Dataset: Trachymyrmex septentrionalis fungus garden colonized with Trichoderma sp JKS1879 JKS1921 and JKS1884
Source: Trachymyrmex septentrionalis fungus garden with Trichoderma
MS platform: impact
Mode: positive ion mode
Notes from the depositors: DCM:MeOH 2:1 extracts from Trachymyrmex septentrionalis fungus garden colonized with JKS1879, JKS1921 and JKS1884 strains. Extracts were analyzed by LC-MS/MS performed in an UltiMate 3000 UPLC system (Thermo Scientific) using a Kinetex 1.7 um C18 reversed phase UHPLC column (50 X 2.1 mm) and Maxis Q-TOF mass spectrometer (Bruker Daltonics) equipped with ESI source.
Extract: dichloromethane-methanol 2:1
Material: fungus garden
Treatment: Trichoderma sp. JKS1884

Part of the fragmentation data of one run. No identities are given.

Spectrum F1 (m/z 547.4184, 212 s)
m/e	Relative intensity
133.054	0.08
192.104	0.12
213.125	0.11
234.114	0.03
258.137	0.02
259.137	0.02
276.144	0.21
277.154	0.03
285.204	1.00
286.206	0.20

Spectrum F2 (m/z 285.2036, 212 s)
m/e	Relative intensity
105.075	0.04
128.112	0.04
140.052	0.04
145.052	0.06
149.063	0.05
163.049	0.04
184.132	0.07
213.071	0.04
216.109	0.39
237.120	0.04
241.098	0.08
242.152	0.05
256.133	0.04
285.203	1.00

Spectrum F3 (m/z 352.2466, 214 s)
m/e	Relative intensity
100.118	0.27
114.133	1.00
115.133	0.06
120.085	0.22
175.121	0.18
185.105	0.12
192.105	0.24
233.167	0.20
234.115	0.06
234.169	0.06
261.161	0.07
268.095	0.05
285.193	0.08
302.218	0.09

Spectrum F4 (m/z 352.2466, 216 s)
m/e	Relative intensity
100.117	0.16
114.133	0.54
120.085	0.08
132.084	0.14
133.088	0.06
178.050	0.06
185.106	0.09
192.103	1.00
193.107	0.23
207.111	0.12
233.169	0.07
261.158	0.07
302.214	0.07
334.083	0.11

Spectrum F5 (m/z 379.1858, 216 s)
m/e	Relative intensity
120.086	0.03
123.048	0.02
166.051	0.14
178.052	0.25
179.058	0.02
204.068	0.09
220.064	0.10
220.098	1.00
221.100	0.12
222.078	0.11
232.061	0.08
234.113	0.35
235.115	0.06
250.072	0.03

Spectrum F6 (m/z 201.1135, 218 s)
m/e	Relative intensity
95.090	1.00
107.056	0.07
107.091	0.06
109.066	0.05
109.105	0.56
111.083	0.12
113.064	0.06
117.072	0.09
119.089	0.29
122.077	0.05
129.076	0.06
137.100	0.17
147.087	0.09
188.043	0.09

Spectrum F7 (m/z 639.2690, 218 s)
m/e	Relative intensity
213.125	0.03
239.059	0.08
257.071	0.22
258.073	0.02
275.080	1.00
276.084	0.10
439.162	0.58
440.168	0.10
441.167	0.03

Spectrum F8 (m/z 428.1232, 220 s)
m/e	Relative intensity
120.084	0.15
158.120	0.54
201.126	0.06
202.105	0.08
220.081	0.06
233.128	0.07
233.166	0.07
257.073	0.07
266.079	0.07
292.061	0.23
309.085	1.00
310.091	0.14
411.087	0.06
428.123	0.52

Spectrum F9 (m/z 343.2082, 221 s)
m/e	Relative intensity
109.104	0.01
129.056	0.02
143.034	0.11
198.188	0.04
200.124	0.02
213.123	0.01
237.146	0.02
251.125	0.02
269.135	0.04
285.205	0.02
307.182	0.03
325.197	0.17
326.203	0.04
343.208	1.00

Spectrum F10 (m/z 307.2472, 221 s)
m/e	Relative intensity
95.090	0.08
109.106	1.00
110.112	0.12
120.085	0.22
121.066	0.05
121.088	0.05
131.091	0.04
145.053	0.05
147.094	0.05
165.169	0.09
183.175	0.05
202.131	0.04
202.158	0.05
212.062	0.05

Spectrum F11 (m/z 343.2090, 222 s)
m/e	Relative intensity
143.035	0.05
165.019	0.03
198.185	0.04
202.110	0.03
240.065	0.18
241.067	0.05
255.081	0.05
266.081	0.12
267.080	0.03
306.076	0.03
325.199	0.04
326.204	0.03
341.116	0.05
343.208	1.00

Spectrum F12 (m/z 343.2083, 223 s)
m/e	Relative intensity
100.120	0.06
143.038	0.05
155.125	0.09
165.023	0.14
183.114	0.06
198.188	0.13
228.068	0.09
240.064	0.27
256.061	0.05
258.089	0.07
266.082	0.34
267.084	0.05
341.120	0.05
343.208	1.00

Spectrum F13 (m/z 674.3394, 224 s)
m/e	Relative intensity
116.073	0.06
159.095	0.08
208.059	0.09
213.124	1.00
214.129	0.13
216.111	0.05
218.045	0.46
219.047	0.05
236.055	0.19
237.054	0.04
244.107	0.06
331.126	0.18
349.135	0.10
459.219	0.04

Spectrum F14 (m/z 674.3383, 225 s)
m/e	Relative intensity
116.074	0.07
159.089	0.05
211.144	0.08
213.124	1.00
214.126	0.16
218.047	0.49
219.051	0.05
236.057	0.20
244.113	0.04
303.135	0.06
331.132	0.15
349.137	0.25
350.139	0.04
674.336	0.06

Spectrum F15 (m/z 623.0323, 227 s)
m/e	Relative intensity
289.943	0.07
331.953	0.11
351.961	0.08
393.968	0.23
413.975	0.15
415.972	0.14
455.987	0.19
457.981	0.07
475.993	0.20
477.988	0.38
540.005	1.00
541.008	0.09
558.015	0.34
623.032	0.94

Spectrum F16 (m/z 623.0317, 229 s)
m/e	Relative intensity
289.942	0.07
331.953	0.11
351.959	0.09
393.969	0.26
413.976	0.16
415.972	0.16
455.986	0.18
457.982	0.07
475.992	0.27
477.990	0.38
540.005	1.00
541.006	0.12
558.016	0.33
623.032	0.97

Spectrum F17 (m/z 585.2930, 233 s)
m/e	Relative intensity
116.074	0.03
178.052	0.05
213.091	0.02
213.124	0.80
214.125	0.07
215.127	0.02
232.098	1.00
233.100	0.14
234.111	0.17
241.082	0.02
317.186	0.05
345.179	0.07
346.181	0.03
373.172	0.03

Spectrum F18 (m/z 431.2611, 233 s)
m/e	Relative intensity
95.094	0.04
109.104	0.04
120.083	0.04
137.063	0.04
142.089	0.03
216.122	0.04
217.108	0.09
231.084	0.12
270.206	0.04
293.209	0.04
373.254	0.06
395.249	0.04
413.251	0.19
431.262	1.00

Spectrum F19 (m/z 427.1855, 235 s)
m/e	Relative intensity
166.053	0.03
178.052	0.49
179.055	0.06
192.067	0.18
193.069	0.03
218.048	0.03
234.113	1.00
235.116	0.15
236.056	0.03
266.082	0.39
267.085	0.09

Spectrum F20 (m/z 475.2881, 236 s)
m/e	Relative intensity
200.096	0.02
261.126	0.02
268.092	0.03
275.111	0.80
276.116	0.16
315.101	0.03
399.276	0.04
430.101	0.09
439.267	0.23
440.264	0.04
457.277	0.49
458.283	0.10
459.280	0.02
475.287	1.00

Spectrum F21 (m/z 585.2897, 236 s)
m/e	Relative intensity
116.076	0.11
178.052	0.08
213.124	0.98
214.126	0.11
232.098	1.00
233.101	0.14
234.112	0.16
235.117	0.02
317.186	0.06
345.182	0.11
346.180	0.02
373.176	0.05

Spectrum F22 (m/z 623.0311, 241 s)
m/e	Relative intensity
213.125	1.00
214.128	0.12
268.097	0.85
269.101	0.14
296.091	0.28
393.971	0.14
413.976	0.10
415.971	0.11
455.986	0.14
475.993	0.16
477.989	0.30
540.005	0.79
558.018	0.25
623.032	0.84

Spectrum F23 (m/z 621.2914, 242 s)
m/e	Relative intensity
116.075	0.08
213.124	1.00
214.128	0.13
268.097	0.96
269.102	0.16
296.092	0.25
393.971	0.13
413.977	0.09
415.972	0.08
455.986	0.12
475.992	0.12
477.988	0.26
540.006	0.64
558.016	0.25

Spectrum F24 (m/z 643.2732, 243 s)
m/e	Relative intensity
138.058	0.04
213.124	0.03
235.105	0.08
336.084	0.05
348.200	0.03
403.162	0.13
449.176	0.06
530.230	0.03
546.220	0.29
547.221	0.09
602.035	0.03
616.278	0.03
622.027	0.06
643.275	1.00

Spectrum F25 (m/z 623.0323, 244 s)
m/e	Relative intensity
213.125	0.56
268.097	0.47
296.092	0.15
331.954	0.10
393.969	0.20
413.976	0.15
415.971	0.14
455.987	0.19
475.992	0.20
477.989	0.35
540.005	0.99
541.008	0.11
558.016	0.31
623.031	1.00

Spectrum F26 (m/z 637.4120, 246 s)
m/e	Relative intensity
147.082	0.06
211.146	0.07
213.125	0.09
239.146	0.04
266.087	0.07
268.098	0.05
293.206	0.04
298.121	0.05
349.125	0.04
361.074	0.05
504.271	0.04
506.297	0.13
602.031	0.08
637.414	1.00

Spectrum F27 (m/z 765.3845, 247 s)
m/e	Relative intensity
147.079	0.15
227.105	0.06
244.130	1.00
245.133	0.13
268.097	0.42
269.099	0.06
296.092	0.81
297.095	0.13
298.095	0.03
357.211	0.06
381.182	0.03
409.175	0.27
410.177	0.07
522.253	0.03

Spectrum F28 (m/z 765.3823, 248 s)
m/e	Relative intensity
147.078	0.18
213.125	0.03
227.102	0.04
241.097	0.03
244.129	1.00
245.131	0.10
266.087	0.03
268.097	0.27
269.101	0.05
296.092	0.74
297.093	0.15
357.214	0.04
409.175	0.24
410.177	0.04

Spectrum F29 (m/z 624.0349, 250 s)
m/e	Relative intensity
393.970	0.03
455.986	0.03
475.993	0.03
477.988	0.05
540.006	0.12
558.017	0.04
622.029	1.00
624.034	0.02

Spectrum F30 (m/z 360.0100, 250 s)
m/e	Relative intensity
130.130	0.07
131.059	0.04
133.108	0.03
164.155	0.03
178.159	0.03
180.174	0.05
181.182	0.06
198.185	1.00
199.189	0.43
252.131	0.03
271.097	0.03
355.127	0.03
357.266	0.05
357.292	0.04

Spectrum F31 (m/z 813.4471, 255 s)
m/e	Relative intensity
183.151	0.12
211.146	0.18
219.133	0.28
220.135	0.09
272.159	0.18
300.156	0.85
327.164	0.12
399.224	1.00
400.229	0.12
429.274	0.28
430.269	0.14
512.301	0.36
513.307	0.11
686.317	0.26

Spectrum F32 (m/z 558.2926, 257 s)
m/e	Relative intensity
163.113	0.02
380.249	0.04
408.238	0.57
409.241	0.16
426.193	0.04
426.249	1.00
427.250	0.33
428.253	0.03
558.288	0.03

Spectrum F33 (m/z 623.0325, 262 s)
m/e	Relative intensity
289.942	0.07
331.954	0.10
351.959	0.07
393.970	0.22
413.977	0.13
415.972	0.14
455.988	0.19
457.982	0.06
475.992	0.18
477.989	0.38
540.005	1.00
541.008	0.13
558.016	0.37
623.032	0.96

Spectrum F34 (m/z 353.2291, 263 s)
m/e	Relative intensity
99.054	0.05
117.082	0.05
145.050	0.08
178.053	0.06
178.126	0.05
202.109	0.05
213.082	0.06
237.067	0.05
247.053	0.07
250.181	0.06
251.094	0.05
339.061	0.05
351.214	0.20
353.230	1.00

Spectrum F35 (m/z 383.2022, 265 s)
m/e	Relative intensity
103.063	0.07
151.079	0.12
153.056	0.19
159.070	0.06
201.127	0.07
202.106	0.11
210.087	1.00
211.095	0.26
239.092	0.09
254.141	0.07
295.119	0.24
323.147	0.06
365.195	0.07
383.199	0.07

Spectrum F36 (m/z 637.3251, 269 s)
m/e	Relative intensity
116.075	0.10
150.093	0.04
175.095	0.05
192.070	0.06
229.136	0.06
257.074	0.05
268.097	1.00
269.099	0.15
296.089	0.84
297.094	0.14
381.230	0.04
409.171	0.13
410.191	0.05
602.018	0.13

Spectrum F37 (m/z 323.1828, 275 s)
m/e	Relative intensity
123.047	0.12
134.062	0.07
175.075	0.05
177.092	0.07
179.105	0.04
185.071	0.04
191.109	0.05
211.061	0.08
215.062	0.10
225.114	1.00
226.120	0.08
295.112	0.07
307.190	0.05
323.182	0.50

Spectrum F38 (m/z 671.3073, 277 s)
m/e	Relative intensity
213.124	0.07
263.138	0.66
264.147	0.11
268.098	1.00
269.100	0.08
296.089	0.46
297.091	0.09
341.187	0.09
345.161	0.07
347.177	0.09
409.172	0.11
487.295	0.07
540.309	0.07
576.291	0.07

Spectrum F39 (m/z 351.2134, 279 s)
m/e	Relative intensity
125.061	0.07
131.088	0.10
167.998	0.08
184.170	0.08
189.163	0.08
193.130	0.08
206.131	0.10
221.124	0.10
271.935	0.08
275.145	0.09
306.203	0.08
333.204	0.09
349.195	0.11
351.213	1.00

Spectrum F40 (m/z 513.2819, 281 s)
m/e	Relative intensity
149.101	0.03
155.037	0.03
173.130	0.03
184.076	0.09
185.133	0.04
247.132	0.03
340.203	0.03
341.203	0.05
387.214	0.51
388.217	0.11
425.179	0.05
455.276	0.07
456.278	0.03
513.281	1.00

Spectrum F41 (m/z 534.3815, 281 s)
m/e	Relative intensity
104.111	0.24
107.091	0.07
184.075	1.00
214.179	0.08
231.140	0.07
242.174	0.30
277.142	0.14
451.284	0.08
469.288	0.12
501.351	0.08
516.313	0.27
517.316	0.12
531.353	0.07
532.302	0.08

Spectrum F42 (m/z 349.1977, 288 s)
m/e	Relative intensity
126.030	0.06
149.128	0.06
164.044	0.06
187.066	0.08
202.108	0.08
233.073	0.06
247.098	0.06
249.112	0.77
250.111	0.06
331.185	0.07
332.295	0.07
333.172	0.06
347.182	0.08
349.197	1.00

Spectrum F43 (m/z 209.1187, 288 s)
m/e	Relative intensity
95.056	0.06
103.060	0.05
107.055	0.16
121.067	0.10
122.077	0.06
129.076	0.11
130.081	0.05
133.108	0.06
134.067	0.05
137.035	0.06
155.052	0.06
191.107	0.05
207.103	0.08
209.117	1.00

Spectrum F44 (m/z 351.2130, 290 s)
m/e	Relative intensity
109.107	0.08
113.948	0.06
128.150	0.06
137.097	0.06
171.118	0.06
197.051	0.06
215.057	0.08
231.068	0.05
233.069	0.20
251.126	0.40
287.197	0.06
334.208	0.05
349.194	0.31
351.212	1.00

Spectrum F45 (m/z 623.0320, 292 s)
m/e	Relative intensity
289.943	0.08
331.953	0.14
351.960	0.09
393.970	0.23
413.977	0.16
415.972	0.16
455.987	0.22
457.981	0.06
475.993	0.26
477.989	0.40
540.005	1.00
541.008	0.10
558.016	0.36
623.031	0.96

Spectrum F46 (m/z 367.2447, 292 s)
m/e	Relative intensity
145.113	0.07
177.013	0.06
195.083	0.05
207.101	0.31
209.105	0.06
221.118	0.11
227.102	0.06
233.070	0.08
247.063	0.05
259.085	0.05
273.090	0.08
285.134	0.07
349.169	0.08
367.242	1.00

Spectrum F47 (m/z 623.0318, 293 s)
m/e	Relative intensity
289.943	0.07
331.954	0.12
351.960	0.10
393.970	0.24
413.976	0.15
415.971	0.13
455.986	0.20
457.984	0.08
475.992	0.22
477.988	0.38
540.006	1.00
541.008	0.12
558.017	0.33
623.033	0.88

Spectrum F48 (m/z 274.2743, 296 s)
m/e	Relative intensity
102.096	0.06
106.092	0.09
115.059	0.05
121.107	0.03
128.112	0.04
133.104	0.05
179.108	0.03
190.963	0.04
206.984	0.03
221.158	0.03
230.246	0.04
256.262	0.19
257.266	0.07
274.273	1.00

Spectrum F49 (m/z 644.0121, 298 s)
m/e	Relative intensity
104.111	0.05
189.102	0.04
206.158	0.04
238.138	0.04
270.144	0.06
285.202	0.05
292.260	0.06
321.129	0.05
333.203	1.00
334.204	0.20
335.217	0.18
367.247	0.04
379.208	0.06
436.194	0.04

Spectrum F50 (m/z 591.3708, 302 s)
m/e	Relative intensity
223.144	0.04
239.139	0.12
285.145	0.09
309.104	0.04
333.172	0.04
337.200	0.04
349.197	0.06
398.227	0.08
407.190	0.23
408.195	0.07
533.371	0.07
573.359	0.38
574.364	0.18
591.370	1.00

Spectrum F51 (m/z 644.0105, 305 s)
m/e	Relative intensity
331.185	0.04
332.185	0.02
333.203	1.00
334.206	0.18
335.219	0.25
336.224	0.03

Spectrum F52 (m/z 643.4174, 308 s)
m/e	Relative intensity
333.202	1.00
334.206	0.19
335.217	0.15

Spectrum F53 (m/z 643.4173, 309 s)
m/e	Relative intensity
331.186	0.03
333.202	1.00
334.206	0.21
335.217	0.23
336.220	0.03

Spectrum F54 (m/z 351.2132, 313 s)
m/e	Relative intensity
203.064	0.02
209.050	0.03
211.095	0.21
212.089	0.02
227.057	0.04
231.053	0.01
233.065	0.01
239.094	0.02
245.073	0.06
246.075	0.05
249.064	0.02
263.081	0.05
264.082	0.01
351.212	1.00

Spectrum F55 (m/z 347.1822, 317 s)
m/e	Relative intensity
123.118	0.09
202.114	0.06
204.063	0.07
229.080	0.11
231.096	0.06
231.138	0.07
233.117	0.16
247.093	0.28
261.110	1.00
262.115	0.12
275.131	0.07
331.193	0.08
333.173	0.10
347.183	0.57

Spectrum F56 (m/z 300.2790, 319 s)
m/e	Relative intensity
120.095	0.14
131.090	0.13
135.115	0.08
140.146	1.00
141.151	0.21
209.154	0.20
215.164	0.07
235.166	0.22
236.170	0.12
275.203	0.14
282.313	0.29
283.303	0.07
291.767	0.07
298.213	0.10

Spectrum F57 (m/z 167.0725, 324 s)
m/e	Relative intensity
95.055	0.47
96.059	0.05
102.979	0.05
103.058	0.06
111.047	0.13
121.034	1.00
122.037	0.16
123.047	0.31
138.066	0.04
139.039	0.05
149.064	0.04
149.091	0.04
151.081	0.05
153.066	0.03

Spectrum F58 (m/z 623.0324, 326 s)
m/e	Relative intensity
289.941	0.05
331.953	0.11
351.959	0.07
393.970	0.20
413.976	0.13
415.972	0.14
455.988	0.20
457.984	0.05
475.993	0.21
477.988	0.34
540.006	0.98
541.010	0.11
558.018	0.32
623.033	1.00

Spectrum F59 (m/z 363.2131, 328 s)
m/e	Relative intensity
105.081	0.04
123.039	0.04
165.006	0.03
195.067	0.04
197.053	0.03
202.114	0.04
207.100	0.05
210.968	0.04
228.122	0.04
249.106	0.07
331.185	0.06
332.193	0.04
346.084	0.04
363.213	1.00

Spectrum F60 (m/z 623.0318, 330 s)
m/e	Relative intensity
289.941	0.08
318.300	0.23
331.955	0.11
351.958	0.09
393.971	0.19
413.976	0.13
415.973	0.11
455.989	0.19
475.993	0.20
477.989	0.37
540.005	0.92
541.009	0.11
558.015	0.34
623.032	1.00

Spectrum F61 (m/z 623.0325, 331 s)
m/e	Relative intensity
289.943	0.06
318.300	0.09
331.952	0.11
351.959	0.09
393.969	0.19
413.975	0.13
415.972	0.13
455.986	0.18
475.991	0.19
477.988	0.40
540.006	1.00
541.008	0.12
558.016	0.31
623.032	0.99

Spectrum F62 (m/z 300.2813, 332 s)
m/e	Relative intensity
109.107	0.07
121.105	0.07
140.146	1.00
141.150	0.07
209.154	0.17
235.167	0.15
237.219	0.06
270.281	0.09
280.263	0.25
281.267	0.07
282.277	0.24
283.288	0.09
283.322	0.06
298.307	0.15

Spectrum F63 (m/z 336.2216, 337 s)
m/e	Relative intensity
111.082	0.40
112.092	0.30
124.043	0.48
134.101	0.31
137.139	0.35
149.071	0.30
162.099	0.29
190.122	0.48
190.171	0.32
204.102	0.48
208.134	1.00
288.187	0.30
333.195	0.33
334.204	0.66

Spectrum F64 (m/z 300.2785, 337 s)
m/e	Relative intensity
109.107	0.12
140.146	1.00
141.152	0.10
209.148	0.24
216.088	0.10
235.167	0.28
236.152	0.09
261.179	0.07
261.199	0.07
263.731	0.18
282.276	0.20
282.322	0.10
283.321	0.06
298.310	0.41

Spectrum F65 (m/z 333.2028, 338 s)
m/e	Relative intensity
102.101	0.03
128.071	0.03
132.061	0.03
187.129	0.03
188.120	0.03
202.109	0.03
226.049	0.03
227.060	0.03
238.070	0.03
257.032	0.03
284.684	0.03
285.102	0.03
331.189	0.13
333.202	1.00

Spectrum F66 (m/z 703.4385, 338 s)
m/e	Relative intensity
331.187	0.04
333.203	0.33
334.206	0.06
335.218	0.06
363.213	1.00
364.216	0.19
365.220	0.03
393.224	0.15
394.228	0.05
701.370	0.07

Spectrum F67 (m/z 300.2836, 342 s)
m/e	Relative intensity
95.091	0.05
107.090	0.05
140.147	0.14
141.147	0.04
209.157	0.05
235.169	0.05
252.268	0.27
253.273	0.07
264.270	0.31
265.266	0.05
282.280	1.00
283.283	0.15
284.292	0.04
298.309	0.06

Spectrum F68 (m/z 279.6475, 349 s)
m/e	Relative intensity
95.091	0.07
104.110	0.27
112.997	0.09
125.004	0.05
149.016	0.16
167.025	0.11
172.954	0.06
184.075	1.00
190.964	0.12
198.971	0.05
216.979	0.28
228.979	0.18
240.101	0.14
258.038	0.06

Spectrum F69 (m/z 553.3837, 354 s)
m/e	Relative intensity
132.107	0.06
168.176	0.26
194.118	0.10
222.186	0.39
223.188	0.09
224.201	0.17
268.189	0.06
307.275	0.13
309.290	0.07
327.263	0.05
353.278	0.13
381.274	1.00
382.278	0.29
394.293	0.05

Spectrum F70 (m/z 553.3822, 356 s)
m/e	Relative intensity
132.106	0.12
166.126	0.08
168.178	0.43
182.154	0.16
194.117	0.14
222.187	0.48
223.188	0.12
224.202	0.28
270.145	0.17
307.275	0.13
309.285	0.22
353.278	0.09
381.272	1.00
382.282	0.29

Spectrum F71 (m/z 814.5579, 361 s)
m/e	Relative intensity
104.112	0.28
146.984	0.03
313.273	0.03
459.246	0.96
460.250	0.20
461.255	0.03
518.320	1.00
519.323	0.27
520.326	0.04

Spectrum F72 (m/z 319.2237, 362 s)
m/e	Relative intensity
99.050	0.08
126.061	0.07
179.127	0.08
185.094	0.07
191.142	0.08
193.036	0.07
207.101	0.08
218.001	0.09
237.184	0.07
256.199	0.07
301.209	0.15
302.204	0.10
317.183	0.07
319.224	1.00

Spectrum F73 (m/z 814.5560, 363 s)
m/e	Relative intensity
104.112	0.29
105.113	0.02
146.985	0.04
313.277	0.03
459.248	0.91
460.249	0.16
461.251	0.05
518.321	1.00
519.321	0.27
520.326	0.04

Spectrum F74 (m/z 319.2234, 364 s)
m/e	Relative intensity
110.976	0.06
146.997	0.09
195.067	0.07
203.176	0.06
216.124	0.07
221.068	0.05
245.152	0.06
253.191	0.05
263.163	0.05
287.076	0.07
294.336	0.06
301.212	0.19
317.172	0.13
319.224	1.00

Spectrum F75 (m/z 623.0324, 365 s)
m/e	Relative intensity
192.067	0.17
324.227	0.08
331.953	0.12
351.960	0.07
393.971	0.24
413.975	0.12
415.972	0.15
455.986	0.21
475.993	0.21
477.988	0.39
540.007	1.00
541.010	0.12
558.016	0.38
623.033	0.95

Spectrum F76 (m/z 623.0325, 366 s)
m/e	Relative intensity
192.067	0.21
289.944	0.10
331.953	0.12
351.961	0.08
393.971	0.25
413.977	0.17
415.973	0.16
455.987	0.21
475.994	0.23
477.989	0.42
540.006	1.00
541.010	0.12
558.016	0.32
623.032	0.90

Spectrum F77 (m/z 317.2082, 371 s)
m/e	Relative intensity
106.080	0.06
129.072	0.03
143.088	0.03
145.063	0.03
149.095	0.03
177.163	0.03
188.031	0.04
191.128	0.03
211.066	0.03
243.083	0.03
261.138	0.05
297.333	0.05
315.193	0.19
317.207	1.00

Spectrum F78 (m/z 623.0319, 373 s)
m/e	Relative intensity
211.145	0.11
324.229	0.14
331.955	0.14
351.959	0.09
393.968	0.25
413.975	0.17
415.974	0.15
455.987	0.22
475.993	0.24
477.988	0.38
540.006	1.00
541.010	0.13
558.017	0.33
623.032	0.95

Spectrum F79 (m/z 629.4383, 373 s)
m/e	Relative intensity
207.102	0.14
208.103	0.02
247.132	0.10
315.190	0.03
317.208	1.00
318.211	0.19
319.220	0.05
333.201	0.05
335.220	0.09
351.181	0.04
369.190	0.05

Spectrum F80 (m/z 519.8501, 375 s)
m/e	Relative intensity
118.127	0.16
129.106	0.16
184.075	0.26
184.172	0.27
212.165	0.86
269.186	1.00
270.188	0.15
271.140	0.12
299.171	0.28
340.258	0.27
356.193	0.28
367.234	0.12
368.254	0.44
453.306	0.16

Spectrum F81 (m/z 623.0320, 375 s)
m/e	Relative intensity
331.955	0.12
351.958	0.06
353.953	0.06
393.971	0.18
413.973	0.13
415.971	0.10
455.988	0.15
457.983	0.06
475.993	0.21
477.989	0.36
540.005	0.97
541.010	0.13
558.015	0.30
623.031	1.00

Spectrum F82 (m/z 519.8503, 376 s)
m/e	Relative intensity
104.112	0.20
184.076	1.00
184.172	0.23
212.165	0.42
214.123	0.12
243.146	0.10
269.186	0.83
270.196	0.13
299.173	0.25
340.271	0.13
356.196	0.21
367.231	0.09
368.255	0.26
469.275	0.12

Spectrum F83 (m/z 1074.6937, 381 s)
m/e	Relative intensity
184.071	0.01
339.194	0.01
343.224	0.01
467.319	0.01
497.283	0.01
498.297	0.01
581.360	0.01
823.522	0.01
1074.694	1.00

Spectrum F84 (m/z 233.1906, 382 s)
m/e	Relative intensity
107.054	1.00
108.058	0.08
121.069	0.08
135.084	0.45
136.089	0.03
149.099	0.03
163.113	0.22

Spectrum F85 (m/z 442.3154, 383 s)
m/e	Relative intensity
130.089	0.07
142.054	0.15
142.090	0.10
156.068	0.08
158.084	0.40
168.068	0.13
184.062	0.12
186.078	1.00
187.080	0.08
188.093	0.07
202.072	0.08
396.311	0.06
414.320	0.08
424.305	0.07

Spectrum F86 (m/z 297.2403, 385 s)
m/e	Relative intensity
106.081	0.09
107.062	0.08
107.092	0.11
109.107	0.09
114.132	0.10
119.090	0.18
121.102	0.10
135.116	0.15
140.148	0.08
147.120	0.19
179.130	0.10
217.201	0.10
235.166	0.14
297.240	1.00

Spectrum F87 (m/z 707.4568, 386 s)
m/e	Relative intensity
183.110	0.02
184.075	0.06
261.110	0.03
264.098	0.02
281.130	0.03
293.095	0.04
319.217	0.03
342.211	0.02
359.213	0.02
539.259	0.03
649.446	0.03
705.426	0.02
705.466	0.02
707.454	1.00

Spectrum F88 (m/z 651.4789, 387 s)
m/e	Relative intensity
166.100	0.09
177.127	0.92
178.129	0.12
195.103	0.11
195.138	0.16
207.100	0.15
221.119	0.05
319.225	0.11
337.235	1.00
338.238	0.24
339.189	0.09
341.209	0.07
353.210	0.06
649.448	0.15

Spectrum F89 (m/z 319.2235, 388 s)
m/e	Relative intensity
104.068	0.06
109.110	0.06
132.072	0.05
147.113	0.05
149.101	0.05
176.166	0.06
195.032	0.05
197.107	0.06
209.129	0.05
216.124	0.05
301.253	0.06
317.211	0.13
319.223	1.00

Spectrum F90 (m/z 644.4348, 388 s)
m/e	Relative intensity
135.084	0.22
146.097	0.12
147.083	0.16
152.110	0.17
164.109	1.00
165.111	0.25
182.121	0.30
319.224	0.18
320.226	0.12
349.157	0.16
350.161	0.17
351.162	0.77
351.251	0.41
464.367	0.28

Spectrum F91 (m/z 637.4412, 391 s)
m/e	Relative intensity
169.137	0.11
197.129	0.16
199.109	0.32
214.119	0.09
242.151	0.08
270.145	0.41
282.181	0.25
299.170	0.15
319.224	0.10
341.206	1.00
342.210	0.19
355.198	0.27
384.224	0.07
440.249	0.12
